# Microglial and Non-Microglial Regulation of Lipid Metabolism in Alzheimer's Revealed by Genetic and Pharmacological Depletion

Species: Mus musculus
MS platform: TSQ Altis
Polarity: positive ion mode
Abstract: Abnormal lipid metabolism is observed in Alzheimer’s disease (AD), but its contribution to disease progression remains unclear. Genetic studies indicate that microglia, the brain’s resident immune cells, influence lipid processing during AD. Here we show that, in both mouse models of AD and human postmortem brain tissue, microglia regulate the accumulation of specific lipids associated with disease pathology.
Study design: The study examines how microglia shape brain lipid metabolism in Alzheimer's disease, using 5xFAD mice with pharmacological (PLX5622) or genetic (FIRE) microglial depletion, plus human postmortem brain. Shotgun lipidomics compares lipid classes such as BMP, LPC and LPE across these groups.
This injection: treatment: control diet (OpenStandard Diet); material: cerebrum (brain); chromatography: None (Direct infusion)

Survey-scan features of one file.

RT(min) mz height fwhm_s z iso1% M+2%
0.04 540.1 9.6e4 4 - - -
0.05 703.3 9.0e4 5 - - -
0.05 502.1 3.0e4 5 - - -
0.06 672.0 3.2e4 4 - - -
0.07 516.5 1.8e5 7 - - -
0.07 669.2 4.8e4 4 - - -
0.07 727.4 4.4e4 6 - - -
0.07 584.4 3.8e4 4 - - -
0.07 791.2 3.1e4 12 - - -
0.09 682.6 4.2e4 4 - - -
0.09 525.1 3.8e4 6 - - -
0.09 687.5 3.5e4 6 - - -
0.10 482.1 4.1e4 8 - - -
0.10 793.0 4.1e4 5 - - -
0.10 562.1 4.0e4 11 - - -
0.11 617.0 4.5e4 9 - - -
0.11 537.8 3.9e4 7 - - -
0.11 694.0 2.9e4 6 - - -
0.11 797.9 2.0e4 9 - - -
0.12 510.5 8.8e4 6 - - -
0.12 702.7 2.9e4 5 - - -
0.14 485.4 1.1e5 7 - - -
0.14 792.0 3.2e4 4 - - -
0.15 802.0 4.2e4 8 - - -
0.15 695.7 3.3e4 10 - - -
0.15 680.4 3.1e4 11 - - -
0.15 640.9 3.1e4 7 - - -
0.15 617.8 1.3e4 4 - - -
0.16 525.4 4.5e4 4 - - -
0.16 685.7 3.3e4 6 - - -
0.16 767.4 3.2e4 10 - - -
0.16 566.3 2.9e4 15 - - -
0.16 726.4 2.6e4 10 - - -
0.16 690.0 2.4e4 9 - - -
0.17 530.6 2.9e4 5 - - -
0.17 642.6 2.8e4 4 - - -
0.19 486.7 7.0e4 4 1 47 -
0.19 484.4 4.8e4 6 - - -
0.19 672.9 4.0e4 7 - - -
0.19 540.0 2.9e4 5 - - -
0.19 641.9 2.6e4 4 - - -
0.20 550.9 6.7e4 5 - - -
0.20 703.7 2.3e4 4 - - -
0.21 599.4 5.9e4 4 - - -
0.21 581.9 3.0e4 5 - - -
0.21 576.2 2.9e4 7 - - -
0.21 742.8 1.9e4 5 - - -
0.22 492.7 7.6e4 4 - - -
0.22 768.9 2.9e4 5 - - -
0.22 553.6 2.4e4 8 - - -
0.25 500.5 5.7e4 11 - - -
